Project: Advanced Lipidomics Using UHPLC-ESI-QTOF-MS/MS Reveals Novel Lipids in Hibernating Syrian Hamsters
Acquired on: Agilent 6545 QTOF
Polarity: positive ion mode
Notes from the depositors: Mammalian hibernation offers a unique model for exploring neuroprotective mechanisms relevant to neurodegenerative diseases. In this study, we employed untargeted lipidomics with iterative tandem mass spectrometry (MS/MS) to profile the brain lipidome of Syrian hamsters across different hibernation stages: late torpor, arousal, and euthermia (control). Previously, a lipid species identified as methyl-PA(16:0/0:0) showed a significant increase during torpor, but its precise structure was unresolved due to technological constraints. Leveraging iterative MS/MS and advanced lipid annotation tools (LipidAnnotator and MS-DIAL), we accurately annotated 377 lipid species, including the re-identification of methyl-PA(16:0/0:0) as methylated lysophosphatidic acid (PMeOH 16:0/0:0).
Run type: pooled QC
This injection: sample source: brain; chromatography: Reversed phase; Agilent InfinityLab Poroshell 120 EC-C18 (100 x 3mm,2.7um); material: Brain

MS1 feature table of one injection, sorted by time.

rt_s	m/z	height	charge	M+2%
710	649.517	6.3e3	1	-
710	773.538	2.3e3	-	-
710	494.566	1.8e3	-	-
710	655.564	1.2e3	-	-
710	754.633	1.2e3	-	-
711	653.551	3.3e3	-	-
711	786.603	2.8e3	-	-
711	1509.140	2.7e3	1	-
711	659.407	1.8e3	-	-
711	700.571	1.7e3	1	-
711	544.456	1.2e3	-	-
712	551.504	6.9e3	-	-
712	1604.239	5.4e3	1	-
712	711.602	3.3e3	1	-
712	714.587	2.4e3	-	-
712	713.590	2.0e3	-	-
712	699.593	1.2e3	-	-
713	924.716	6.2e3	1	-
713	878.662	3.4e3	-	-
713	770.603	2.4e3	-	-
713	675.531	1.8e3	-	-
713	770.639	1.8e3	-	-
713	564.430	1.6e3	-	-
714	825.619	8.0e3	-	-
714	930.661	7.6e3	1	-
714	313.274	4.6e3	-	-
714	531.408	3.5e3	-	-
714	870.635	2.8e3	1	-
714	946.656	2.3e3	-	-
714	847.605	2.2e3	-	-
714	904.646	1.8e3	-	-
714	794.548	1.7e3	-	-
714	888.646	1.5e3	-	-
714	883.565	1.3e3	-	-
714	740.626	1.3e3	-	-
715	522.597	4.8e3	1	-
715	858.623	4.8e3	1	-
715	570.458	4.5e3	-	-
715	516.418	4.2e3	1	-
715	821.665	3.8e3	-	-
715	749.531	3.8e3	-	-
715	339.289	3.4e3	-	-
715	523.511	2.6e3	-	-
715	853.694	2.4e3	-	-
715	361.274	1.8e3	-	-
715	666.464	1.5e3	-	-
715	823.512	1.4e3	-	-
715	350.327	1.2e3	-	-
715	655.598	1.2e3	-	-
716	643.526	7.7e3	-	-
716	642.581	5.3e3	1	-
716	689.589	4.5e3	-	-
716	636.640	3.1e3	-	-
716	725.522	1.3e3	-	-
717	766.655	8.1e3	1	22
717	630.617	5.4e3	-	-
717	681.660	1.5e3	-	-
717	821.611	9.6e2	-	-
718	917.668	8.9e3	1	-
718	581.561	7.1e3	-	-
718	579.582	2.3e3	1	-
718	465.362	2.0e3	-	-
718	637.626	1.9e3	-	-
718	625.606	1.8e3	-	-
719	812.614	8.7e3	-	-
719	796.583	7.9e3	1	-
719	640.620	7.3e3	-	-
719	695.676	5.4e3	-	-
719	932.676	5.2e3	1	-
719	540.533	3.5e3	-	-
719	710.669	1.7e3	-	-
719	715.590	1.2e3	-	-
719	713.568	9.8e2	-	-
720	858.668	8.6e3	1	-
720	766.573	5.2e3	-	-
720	920.637	4.4e3	1	43
720	583.566	4.4e3	-	-
720	878.648	4.1e3	-	-
720	788.556	2.3e3	1	-
720	740.641	2.0e3	-	-
720	880.607	1.8e3	1	-
720	753.665	1.4e3	-	-
720	725.605	1.3e3	-	-
720	694.626	1.2e3	-	-
721	792.589	6.1e3	-	-
721	854.596	3.8e3	1	-
721	600.470	3.4e3	-	-
721	587.547	1.6e3	-	-
721	741.637	1.5e3	-	-
721	827.573	1.5e3	-	-
721	682.630	1.4e3	-	-
721	539.514	1.2e3	-	-
722	855.704	6.3e3	-	-
722	852.585	4.9e3	-	-
722	550.628	4.8e3	1	-
722	655.653	4.6e3	-	-
722	755.615	4.3e3	-	-
722	892.676	4.2e3	1	-
722	599.461	3.2e3	-	-
722	919.666	2.4e3	-	-
722	729.607	1.7e3	-	-
722	638.608	1.7e3	-	-
722	435.266	1.4e3	-	-
722	142.140	1.2e3	-	-
723	916.682	6.2e3	-	-
723	155.155	4.4e3	-	-
723	665.592	2.9e3	-	-
723	737.538	2.7e3	1	-
723	759.524	1.4e3	-	-
723	571.430	1.1e3	-	-
723	637.585	1.1e3	-	-
724	665.460	8.3e3	-	-
724	724.691	5.6e3	1	-
724	857.735	5.1e3	-	-
724	685.435	4.9e3	1	-
724	804.653	4.6e3	1	-
724	621.521	4.0e3	1	-
724	624.617	3.3e3	-	-
724	894.620	3.3e3	1	-
724	781.667	2.9e3	1	-
724	807.685	2.3e3	-	-
724	773.538	2.3e3	-	-
724	585.445	2.0e3	-	-
724	128.126	1.7e3	-	-
724	586.456	1.2e3	-	-
724	395.356	1.1e3	-	-
725	868.677	8.8e3	-	-
725	634.613	8.5e3	1	-
725	693.522	7.0e3	-	-
725	872.638	6.3e3	1	-
725	764.573	5.8e3	1	-
725	656.592	5.7e3	-	-
725	919.684	5.1e3	-	-
725	537.395	4.6e3	-	-
725	868.603	4.1e3	1	-
725	627.568	3.5e3	-	-
725	575.470	3.3e3	-	-
725	623.573	3.1e3	-	-
725	104.107	2.7e3	-	-
725	608.601	2.6e3	-	-
725	586.541	2.5e3	-	-
725	680.480	2.5e3	1	-
725	591.496	2.3e3	-	-
725	912.711	2.1e3	-	-
725	890.585	1.8e3	-	-
725	723.674	1.7e3	-	-
725	916.601	1.5e3	-	-
725	695.629	1.5e3	-	-
725	425.366	1.3e3	-	-
725	589.530	1.3e3	-	-
725	517.418	1.2e3	-	-
725	752.658	1.2e3	-	-
725	525.499	1.2e3	-	-
725	711.623	1.1e3	-	-
725	169.967	1.1e3	-	-
726	696.650	8.8e3	1	-
726	677.548	8.7e3	1	-
726	593.597	5.1e3	1	-
726	833.704	5.0e3	-	-
726	655.565	3.9e3	-	-
726	613.476	3.4e3	-	-
726	553.530	2.6e3	-	-
726	298.347	1.5e3	-	-
726	607.572	1.2e3	-	-
727	695.557	8.6e3	1	-
727	912.760	8.1e3	-	-
727	814.633	5.6e3	-	-
727	892.664	3.4e3	-	-
727	731.628	2.8e3	-	-
727	770.640	2.2e3	1	-
727	743.616	1.7e3	-	-
727	867.737	1.6e3	-	-
727	182.165	1.6e3	-	-
727	897.718	1.6e3	-	-
727	753.668	1.1e3	-	-
727	597.580	1.1e3	-	-
728	648.592	7.7e3	-	-
728	884.572	5.6e3	1	-
728	869.681	5.4e3	1	-
728	1088.835	3.9e3	1	-
728	653.548	3.8e3	1	-
728	926.735	3.6e3	1	-
728	756.622	2.3e3	-	-
728	900.566	2.2e3	-	-
728	713.616	2.0e3	-	-
728	667.511	2.0e3	-	-
728	982.570	1.9e3	-	-
729	674.607	9.1e3	1	14
729	888.717	8.1e3	1	-
729	858.703	6.2e3	1	-
729	914.732	5.3e3	-	-
729	679.562	4.8e3	-	-
729	910.588	3.0e3	1	-
729	884.726	2.3e3	-	-
729	716.632	1.7e3	-	-
729	887.547	1.6e3	-	-
729	926.581	1.2e3	-	-
729	727.621	1.1e3	-	-
730	826.672	8.1e3	-	-
730	832.611	5.4e3	1	-
